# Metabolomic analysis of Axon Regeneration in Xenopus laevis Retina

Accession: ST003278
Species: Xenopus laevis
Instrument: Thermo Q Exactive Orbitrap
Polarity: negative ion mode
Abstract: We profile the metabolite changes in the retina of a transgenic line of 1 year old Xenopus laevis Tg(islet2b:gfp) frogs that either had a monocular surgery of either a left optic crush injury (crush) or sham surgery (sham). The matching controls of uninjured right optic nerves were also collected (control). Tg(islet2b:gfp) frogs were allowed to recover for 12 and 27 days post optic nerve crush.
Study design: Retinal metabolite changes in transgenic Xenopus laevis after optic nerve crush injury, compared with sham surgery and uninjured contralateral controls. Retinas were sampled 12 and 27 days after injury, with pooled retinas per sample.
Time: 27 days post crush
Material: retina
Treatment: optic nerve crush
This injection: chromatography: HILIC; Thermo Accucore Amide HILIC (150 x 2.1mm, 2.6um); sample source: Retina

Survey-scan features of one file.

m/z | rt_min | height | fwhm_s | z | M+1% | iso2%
469.7127 | 3.66 | 9.9e3 | 7 | - | - | -
177.8440 | 3.66 | 6.1e3 | 5 | - | - | -
223.8492 | 3.66 | 3.9e3 | 5 | - | - | -
211.8054 | 3.66 | 2.7e3 | 35 | - | - | -
258.0538 | 3.66 | 2.4e3 | 32 | - | - | -
68.9944 | 3.67 | 2.2e4 | 15 | - | - | -
195.8056 | 3.67 | 9.6e3 | 7 | - | - | -
132.8699 | 3.67 | 5.5e3 | 4 | - | - | -
143.8642 | 3.67 | 4.6e3 | 7 | - | - | -
789.3734 | 3.67 | 2.7e3 | 9 | - | - | -
243.7955 | 3.67 | 2.7e3 | 22 | - | - | -
105.0181 | 3.69 | 1.9e4 | 5 | - | - | -
107.9926 | 3.69 | 1.7e4 | 6 | - | - | -
107.9846 | 3.69 | 4.6e3 | 25 | - | - | -
160.8376 | 3.69 | 4.5e3 | 5 | - | - | -
197.7783 | 3.69 | 2.6e3 | 30 | - | - | -
197.8127 | 3.73 | 1.2e4 | 9 | - | - | -
92.0058 | 3.76 | 4.8e4 | 16 | - | - | -
194.9881 | 3.76 | 1.9e4 | 10 | - | - | -
102.9556 | 3.76 | 1.3e4 | 10 | - | - | -
195.8055 | 3.76 | 1.2e4 | 7 | - | - | -
118.9297 | 3.76 | 7.6e3 | 15 | - | - | -
112.9823 | 3.76 | 7.4e3 | 10 | - | - | -
172.0834 | 3.76 | 6.0e3 | 7 | - | - | -
179.8411 | 3.76 | 4.6e3 | 14 | - | - | -
238.8581 | 3.76 | 4.6e3 | 5 | - | - | -
182.8994 | 3.76 | 3.6e3 | 26 | - | - | -
192.0508 | 3.76 | 3.6e3 | 8 | - | - | -
206.7888 | 3.76 | 2.8e3 | 31 | - | - | -
91.0257 | 3.76 | 2.7e3 | 13 | - | - | -
178.9036 | 3.76 | 2.6e3 | 8 | - | - | -
98.9478 | 3.76 | 2.5e3 | 26 | - | - | -
212.8205 | 3.76 | 2.4e3 | 14 | - | - | -
138.8591 | 3.78 | 5.3e4 | 9 | - | - | -
198.8079 | 3.78 | 5.1e4 | 21 | - | - | -
177.8648 | 3.78 | 1.7e4 | 18 | - | - | -
197.8120 | 3.78 | 1.5e4 | 10 | - | - | -
132.8693 | 3.78 | 8.2e3 | 14 | - | - | -
92.9268 | 3.78 | 6.7e3 | 14 | - | - | -
180.9886 | 3.78 | 5.3e3 | 7 | - | - | -
789.3518 | 3.78 | 4.5e3 | 6 | - | - | -
88.0027 | 3.78 | 4.0e3 | 16 | - | - | -
87.7070 | 3.78 | 3.5e3 | 4 | - | - | -
204.7911 | 3.78 | 3.4e3 | 6 | - | - | -
167.9310 | 3.78 | 2.9e3 | 18 | - | - | -
142.8957 | 3.80 | 1.9e4 | 12 | - | - | -
181.8601 | 3.80 | 4.9e3 | 35 | - | - | -
94.9238 | 3.81 | 4.3e3 | 18 | - | - | -
108.9008 | 3.81 | 3.6e3 | 17 | - | - | -
197.8154 | 3.81 | 2.7e3 | 19 | - | - | -
245.8527 | 3.81 | 2.7e3 | 10 | - | - | -
180.8990 | 3.87 | 3.6e4 | 4 | - | - | -
189.9310 | 3.87 | 2.9e4 | 4 | - | - | -
161.8416 | 3.87 | 2.7e4 | 6 | - | - | -
163.8387 | 3.87 | 2.4e4 | 15 | - | - | -
172.8671 | 3.87 | 2.1e4 | 23 | - | - | -
159.8685 | 3.87 | 1.7e4 | 10 | - | - | -
135.9700 | 3.87 | 1.4e4 | 12 | - | - | -
146.9377 | 3.87 | 1.4e4 | 5 | - | - | -
316.9480 | 3.87 | 1.2e4 | 8 | - | - | -
173.0843 | 3.87 | 1.2e4 | 5 | - | - | -
185.8651 | 3.87 | 1.1e4 | 12 | - | - | -
224.8032 | 3.87 | 9.6e3 | 6 | - | - | -
214.8796 | 3.87 | 9.1e3 | 19 | - | - | -
159.8779 | 3.87 | 8.2e3 | 4 | - | - | -
162.8344 | 3.87 | 6.5e3 | 3 | - | - | -
258.9160 | 3.87 | 5.5e3 | 5 | - | - | -
145.9408 | 3.87 | 5.1e3 | 14 | - | - | -
128.8770 | 3.87 | 4.9e3 | 5 | - | - | -
159.8592 | 3.87 | 4.9e3 | 10 | - | - | -
208.8263 | 3.87 | 4.8e3 | 5 | - | - | -
170.9434 | 3.87 | 4.8e3 | 18 | - | - | -
188.9325 | 3.87 | 4.7e3 | 4 | - | - | -
161.8749 | 3.87 | 4.4e3 | 9 | - | - | -
163.8461 | 3.87 | 4.2e3 | 10 | - | - | -
161.8490 | 3.87 | 4.0e3 | 10 | - | - | -
258.8191 | 3.87 | 3.8e3 | 13 | - | - | -
172.9405 | 3.87 | 2.9e3 | 38 | - | - | -
325.8332 | 3.87 | 2.6e3 | 15 | - | - | -
148.9488 | 3.87 | 2.5e3 | 18 | - | - | -
180.9724 | 3.88 | 3.8e4 | 6 | - | - | -
219.8550 | 3.88 | 1.2e4 | 19 | - | - | -
157.8622 | 3.88 | 5.1e3 | 16 | - | - | -
332.9222 | 3.88 | 4.5e3 | 9 | - | - | -
179.8412 | 3.88 | 4.2e3 | 8 | - | - | -
197.8024 | 3.94 | 1.1e4 | 7 | - | - | -
171.8312 | 3.94 | 3.4e3 | 27 | - | - | -
195.8055 | 3.95 | 8.3e3 | 7 | - | - | -
172.0832 | 3.95 | 4.1e3 | 7 | - | - | -
199.7974 | 3.95 | 3.1e3 | 7 | - | - | -
112.9865 | 3.99 | 5.0e3 | 20 | - | - | -
194.9880 | 4.01 | 1.5e4 | 18 | - | - | -
224.8032 | 4.01 | 8.5e3 | 5 | - | - | -
197.8130 | 4.01 | 5.9e3 | 12 | - | - | -
112.9819 | 4.01 | 5.2e3 | 7 | - | - | -
173.0843 | 4.02 | 7.2e3 | 5 | - | - | -
84.9499 | 4.06 | 4.5e4 | 7 | - | - | -
107.9926 | 4.06 | 9.0e3 | 17 | - | - | -
142.8956 | 4.11 | 9.6e3 | 10 | - | - | -
158.8458 | 4.13 | 3.8e4 | 4 | - | - | -
